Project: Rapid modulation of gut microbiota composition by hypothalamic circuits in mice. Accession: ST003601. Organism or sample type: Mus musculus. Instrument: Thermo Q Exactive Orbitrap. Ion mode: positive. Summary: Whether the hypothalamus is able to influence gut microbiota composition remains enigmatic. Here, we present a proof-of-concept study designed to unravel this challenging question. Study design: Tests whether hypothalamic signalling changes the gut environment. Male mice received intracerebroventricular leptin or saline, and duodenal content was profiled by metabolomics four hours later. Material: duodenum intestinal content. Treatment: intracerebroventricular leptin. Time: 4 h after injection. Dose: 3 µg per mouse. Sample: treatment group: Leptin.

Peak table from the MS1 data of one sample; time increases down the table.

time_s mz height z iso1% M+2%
953 432.2804 1.0e5 - - -
953 90.9766 7.9e4 - - -
953 209.9459 6.4e4 - - -
953 199.9752 4.5e4 - - -
953 142.0974 4.5e4 - - -
956 271.1523 1.5e6 2 30 -
956 418.2653 7.2e5 1 20 -
956 541.2979 6.6e5 1 27 -
956 124.0869 2.4e5 - - -
956 435.2343 1.2e5 - - -
956 192.0617 9.1e4 - - -
956 633.8347 8.5e4 2 100 -
956 192.0749 8.2e4 - - -
956 377.1956 7.4e4 - - -
956 115.0726 4.5e4 - - -
959 76.0393 1.9e6 - - -
959 280.6734 2.3e5 - - -
959 546.3243 1.9e5 - - -
959 132.0967 1.0e5 - - -
959 404.2498 9.3e4 - - -
959 132.1070 8.6e4 - - -
959 308.2944 4.3e4 - - -
959 400.3202 4.2e4 - - -
959 189.1022 3.8e4 - - -
959 326.3049 3.7e4 - - -
959 73.0842 3.4e4 - - -
959 109.0761 3.4e4 - - -
962 141.1134 6.8e5 - - -
962 331.2086 2.0e5 - - -
962 312.1665 7.8e4 - - -
962 127.0503 5.0e4 - - -
962 111.0442 4.9e4 - - -
962 172.1331 3.7e4 - - -
962 639.5741 3.5e4 - - -
965 205.1188 3.5e5 - - -
965 156.0853 3.0e5 - - -
965 156.0241 2.5e5 - - -
965 375.2343 2.4e5 - - -
965 93.0448 2.3e5 - - -
965 156.0664 2.0e5 - - -
965 365.0649 1.5e5 - - -
965 256.0012 1.3e5 - - -
965 324.1662 1.3e5 - - -
965 81.0473 1.2e5 - - -
965 312.1773 1.2e5 - - -
965 339.1424 1.1e5 - - -
965 224.0515 9.9e4 - - -
965 333.1156 7.1e4 - - -
965 92.0368 5.1e4 - - -
965 156.0647 4.9e4 - - -
965 388.3050 4.4e4 - - -
965 181.0971 4.3e4 - - -
965 222.1123 3.2e4 - - -
965 127.0614 3.2e4 - - -
965 441.3401 3.1e4 - - -
969 118.0792 1.0e6 - - -
969 79.9898 8.0e5 - - -
969 311.1459 7.3e5 - - -
969 164.0846 5.0e5 - - -
969 187.0698 2.6e5 1 12 -
969 333.1277 2.6e5 - - -
969 269.1353 2.5e5 - - -
969 83.0810 1.8e5 - - -
969 82.0522 1.8e5 - - -
969 164.0908 1.5e5 - - -
969 194.0326 1.2e5 - - -
969 138.0661 7.8e4 - - -
969 227.1388 4.3e4 - - -
969 150.0914 4.0e4 - - -
969 210.1236 3.6e4 - - -
972 306.1591 5.7e5 - - -
972 317.2180 4.1e5 - - -
972 174.1276 3.3e4 - - -
975 105.0424 1.8e6 - - -
975 100.0757 1.7e6 - - -
975 274.2122 1.1e6 - - -
975 409.2442 6.6e5 - - -
975 200.0406 2.8e5 - - -
975 471.2925 9.0e4 - - -
975 209.0519 7.6e4 - - -
975 134.0712 6.1e4 - - -
975 97.0760 5.0e4 - - -
975 194.0482 3.3e4 - - -
978 114.0629 2.8e5 - - -
978 436.7634 1.5e5 - - -
978 343.2336 8.8e4 - - -
978 120.0947 8.0e4 - - -
978 315.2023 3.6e4 - - -
982 345.2241 2.1e5 - - -
985 278.1530 3.7e5 1 12 -
985 253.1292 3.1e5 - - -
985 161.1283 2.3e5 - - -
985 84.0662 5.0e4 - - -
985 142.0975 3.1e4 - - -
988 76.0394 1.4e6 - - -
988 347.2285 7.4e5 1 16 -
988 489.1144 6.9e5 1 14 -
988 67.0418 3.9e5 - - -
988 303.2022 3.4e5 - - -
988 275.0435 9.0e4 - - -
988 114.0345 8.6e4 - - -
988 152.0221 8.5e4 - - -
988 219.0828 8.5e4 - - -
988 185.1160 6.0e4 - - -
991 349.2302 9.1e5 - - -
991 197.1008 8.5e5 - - -
991 176.1164 8.1e5 - - -
991 130.0975 3.7e5 - - -
991 158.0924 2.6e5 - - -
991 371.2121 1.7e5 - - -
991 184.1443 1.1e5 - - -
991 358.1845 8.7e4 - - -
991 213.0747 6.7e4 - - -
991 359.6845 5.5e4 - - -
991 259.1762 5.2e4 - - -
991 375.1803 4.9e4 - - -
991 172.1523 3.6e4 - - -
991 148.0869 3.2e4 - - -
995 104.0706 1.4e6 - - -
995 111.0553 1.1e6 - - -
995 388.2548 3.6e5 1 18 -
995 191.1157 1.9e5 - - -
995 375.2345 1.5e5 - - -
995 414.2457 1.3e5 - - -
995 381.2243 1.2e5 - - -
995 132.0967 5.3e4 - - -
995 371.2398 5.1e4 - - -
995 90.0521 4.2e4 - - -
995 212.1392 3.0e4 - - -
998 170.0923 1.0e6 - - -
998 190.1073 4.1e4 - - -
1001 246.1810 1.3e6 - - -
1001 338.1818 5.7e5 - - -
1001 260.1715 2.9e5 - - -
1001 199.1315 8.1e4 - - -
1001 480.2563 8.1e4 - - -
1001 150.0776 7.6e4 - - -
1001 241.1293 7.0e4 - - -
1001 181.1334 6.1e4 - - -
1004 317.2180 6.9e5 1 14 -
1004 338.2070 5.3e5 - - -
1004 360.2236 1.8e5 - - -
1004 242.1497 1.0e5 - - -
1004 206.0552 1.0e5 - - -
1004 483.2920 8.6e4 - - -
1004 242.1860 8.6e4 - - -
1004 159.1128 8.5e4 - - -
1004 374.2394 8.4e4 - - -
1004 440.2250 8.3e4 - - -
1004 655.3595 7.7e4 - - -
1004 395.2031 5.5e4 - - -
1004 114.0735 4.7e4 - - -
1004 639.5733 3.9e4 - - -
1004 292.2015 3.8e4 - - -
1004 200.1393 3.1e4 - - -
1007 570.3243 1.5e6 1 28 6
1007 285.6657 1.9e5 - - -
1007 249.0956 1.6e5 - - -
1007 333.1918 1.1e5 - - -
1007 186.1237 1.0e5 - - -
1007 388.1278 6.3e4 - - -
1007 157.1085 3.5e4 - - -
1011 118.0661 5.1e5 - - -
1011 347.2285 3.8e5 - - -
1011 125.0709 3.6e5 - - -
1011 333.2128 2.1e5 - - -
1011 285.1189 1.9e5 - - -
1011 112.0588 1.4e5 - - -
1011 710.8722 1.0e5 2 50 -
1011 592.3058 8.7e4 - - -
1011 343.2334 7.1e4 - - -
1011 459.2922 4.9e4 - - -
1014 214.6469 8.2e5 2 24 -
1014 146.1652 3.6e5 - - -
1014 242.6417 3.0e5 2 32 -
1014 147.1066 2.0e5 - - -
1014 575.3140 1.3e5 - - -
1014 373.2190 1.2e5 - - -
1014 289.1867 7.4e4 - - -
1014 172.1205 6.6e4 - - -
1014 340.1611 4.4e4 - - -
1014 245.1606 4.2e4 - - -
1014 113.0903 4.1e4 - - -
1014 112.0758 4.0e4 - - -
1017 155.1269 1.4e6 - - -
1017 272.1714 9.2e5 - - -
1017 79.9898 7.0e5 - - -
1017 136.0482 5.6e5 - - -
1017 343.2084 4.9e5 - - -
1017 72.0809 4.8e5 - - -
1017 129.1022 4.0e5 - - -
1017 169.0945 2.6e5 - - -
1017 148.1098 2.5e5 - - -
1017 187.1804 2.3e5 - - -
1017 386.2393 2.3e5 - - -
1017 191.0767 2.1e5 - - -
1017 342.1768 2.1e5 - - -
1017 247.0373 1.3e5 - - -
1017 228.1706 7.0e4 - - -
1017 171.1128 7.0e4 - - -
